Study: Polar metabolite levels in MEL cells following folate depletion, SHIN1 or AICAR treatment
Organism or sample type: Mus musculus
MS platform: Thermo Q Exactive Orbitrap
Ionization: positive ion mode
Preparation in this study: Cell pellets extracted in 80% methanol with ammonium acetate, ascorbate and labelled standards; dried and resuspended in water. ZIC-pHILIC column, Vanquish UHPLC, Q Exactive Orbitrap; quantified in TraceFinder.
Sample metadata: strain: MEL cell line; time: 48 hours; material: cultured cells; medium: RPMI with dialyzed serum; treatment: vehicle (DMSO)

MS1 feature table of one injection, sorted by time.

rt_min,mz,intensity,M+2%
4.58,511.029,5.0e5,-
4.58,253.082,4.1e5,-
4.58,371.059,3.8e5,-
4.58,359.038,2.9e5,-
4.58,372.109,2.7e5,-
4.58,445.127,2.4e5,-
4.58,298.115,2.2e5,-
4.59,438.106,2.9e5,-
4.61,218.080,4.8e5,-
4.61,148.043,4.4e5,-
4.61,356.119,4.3e5,-
4.61,253.050,2.6e5,-
4.61,346.114,2.5e5,-
4.61,225.087,2.4e5,-
4.61,142.050,2.3e5,-
4.61,300.069,5.9e5,-
4.61,335.107,5.5e5,-
4.63,208.082,1.3e6,-
4.63,248.077,1.3e6,-
4.63,128.034,8.9e5,-
4.63,235.093,8.1e5,-
4.63,212.056,5.0e5,-
4.63,403.116,5.0e5,-
4.63,180.096,5.0e5,-
4.63,349.001,4.8e5,-
4.63,162.998,4.3e5,-
4.63,114.066,3.7e5,-
4.63,358.075,3.6e5,-
4.63,329.098,3.5e5,-
4.63,175.072,3.4e5,-
4.63,294.082,3.2e5,-
4.63,292.103,2.9e5,-
4.63,270.060,2.8e5,-
4.63,210.134,2.8e5,-
4.63,168.066,2.6e5,-
4.63,222.098,2.2e5,-
4.65,186.076,1.2e6,-
4.65,446.109,5.2e5,-
4.65,180.080,3.9e5,-
4.65,359.089,3.8e5,-
4.65,151.060,3.3e5,-
4.65,178.071,3.0e5,-
4.65,154.045,2.9e5,-
4.65,156.077,2.7e5,-
4.65,172.116,2.6e5,-
4.65,184.072,2.5e5,-
4.65,160.598,2.4e5,-
4.65,146.118,2.4e5,-
4.68,134.027,1.2e6,-
4.68,273.072,1.0e6,-
4.68,201.040,5.9e5,-
4.68,266.068,5.8e5,-
4.68,323.082,5.8e5,-
4.68,366.084,4.3e5,-
4.68,294.063,3.6e5,-
4.68,311.007,3.5e5,-
4.68,468.116,3.4e5,-
4.68,339.060,2.7e5,-
4.68,438.105,2.5e5,-
4.68,256.093,2.4e5,-
4.68,316.114,2.4e5,-
4.68,310.094,2.3e5,-
4.68,364.088,2.3e5,-
4.68,166.072,2.3e5,-
4.68,313.176,2.2e5,-
4.68,320.098,3.3e5,-
4.70,387.034,1.9e6,2
4.70,491.025,1.8e6,9
4.70,370.098,1.3e6,-
4.70,306.082,1.0e6,25
4.70,171.029,8.9e5,-
4.70,409.114,8.5e5,-
4.70,331.066,7.6e5,-
4.70,409.016,5.6e5,-
4.70,317.098,5.4e5,-
4.70,441.136,5.4e5,-
4.70,406.098,4.6e5,-
4.70,498.127,4.5e5,-
4.70,448.109,4.5e5,-
4.70,632.149,4.2e5,-
4.70,177.040,3.9e5,-
4.70,133.050,3.7e5,-
4.70,490.028,3.6e5,-
4.70,527.117,3.0e5,-
4.70,815.697,2.9e5,-
4.70,291.083,2.9e5,-
4.70,512.106,2.8e5,-
4.70,548.073,2.6e5,-
4.70,403.008,2.5e5,-
4.70,241.069,2.4e5,-
4.70,262.999,2.1e5,-
4.70,422.093,2.1e5,-
4.71,336.093,8.2e5,-
4.73,474.055,1.4e6,-
4.73,185.056,1.3e6,-
4.73,359.059,1.2e6,-
4.73,115.039,1.2e6,-
4.73,366.103,1.1e6,-
4.73,600.122,1.1e6,-
4.73,396.095,8.0e5,-
4.73,349.077,6.4e5,-
4.73,193.084,6.2e5,-
4.73,424.109,5.8e5,-
4.73,640.116,5.7e5,-
4.73,303.082,5.4e5,-
4.73,556.132,5.3e5,-
4.73,386.038,4.5e5,-
4.73,277.103,3.3e5,-
4.73,302.087,3.3e5,-
4.73,343.094,3.2e5,-
4.73,508.111,2.9e5,-
4.73,318.049,2.8e5,-
4.73,345.048,2.7e5,-
4.73,334.125,2.6e5,-
4.73,599.126,2.5e5,-
4.73,593.175,2.4e5,-
4.73,191.103,2.2e5,-
4.73,486.053,2.2e5,-
4.73,450.142,4.0e5,-
4.75,271.056,3.1e5,-
4.75,240.143,2.9e5,-
4.75,311.037,5.6e5,-
4.77,337.077,1.4e6,-
4.77,215.139,1.0e6,-
4.77,353.118,6.5e5,-
4.77,574.068,3.8e5,-
4.77,176.038,3.6e5,-
4.77,422.023,3.3e5,-
4.77,143.034,2.9e5,-
4.77,131.082,2.8e5,-
4.77,350.089,2.3e5,-
4.80,290.059,8.6e5,-
4.80,240.062,3.9e5,-
4.80,436.109,3.1e5,-
4.80,496.037,2.8e5,-
4.82,247.031,5.2e5,-
4.82,618.148,3.7e5,-
4.82,209.053,3.5e5,-
4.82,154.098,3.3e5,-
4.82,285.072,3.1e5,-
4.82,242.100,3.1e5,-
4.82,145.061,2.9e5,-
4.82,161.045,2.8e5,-
4.82,156.049,2.6e5,-
4.82,299.124,2.3e5,-
4.82,230.066,2.3e5,-
4.82,166.072,2.2e5,-
4.84,241.155,1.7e6,-
4.84,378.084,1.6e6,-
4.84,431.111,1.5e6,-
4.84,245.113,1.3e6,-
4.84,627.178,1.3e6,-
4.84,497.033,1.2e6,-
4.84,171.040,9.3e5,-
4.84,245.096,8.4e5,-
4.84,540.159,7.6e5,-
4.84,343.049,7.5e5,-
4.84,365.119,7.4e5,-
4.84,222.097,6.3e5,-
4.84,264.072,6.2e5,-
4.84,299.088,6.0e5,-
4.84,377.088,5.4e5,-
4.84,489.048,5.0e5,-
4.84,280.084,4.3e5,-
4.84,430.114,3.8e5,-
4.84,282.983,3.7e5,-
4.84,398.110,3.3e5,-
4.84,412.109,3.1e5,-
4.84,562.141,3.0e5,-
4.84,286.104,3.0e5,-
4.84,290.135,2.8e5,-
4.84,177.120,2.8e5,-
4.84,294.063,2.8e5,-
4.84,194.118,2.6e5,-
4.84,513.007,2.5e5,-
4.84,310.095,2.4e5,-
4.84,426.105,2.4e5,-
4.84,399.070,2.3e5,-
4.84,539.162,2.3e5,-
4.84,465.165,2.2e5,-
4.84,261.121,2.2e5,-
4.87,129.109,4.0e5,-
4.87,227.139,3.6e5,-
4.87,176.051,3.4e5,-
4.87,176.124,3.3e5,-
4.87,188.019,3.1e5,-
4.89,464.162,1.7e6,-
4.89,362.178,1.3e6,-
4.89,347.109,6.9e5,-
4.89,400.066,5.9e5,-
4.89,453.093,4.3e5,-
4.89,438.125,3.6e5,-
4.89,261.072,3.4e5,-
4.89,305.098,3.3e5,-
4.89,420.202,2.5e5,-
4.89,524.184,2.4e5,-
4.89,126.019,2.2e5,-
4.89,453.194,2.1e5,-
4.92,140.080,1.2e6,-
4.92,165.066,1.1e6,-
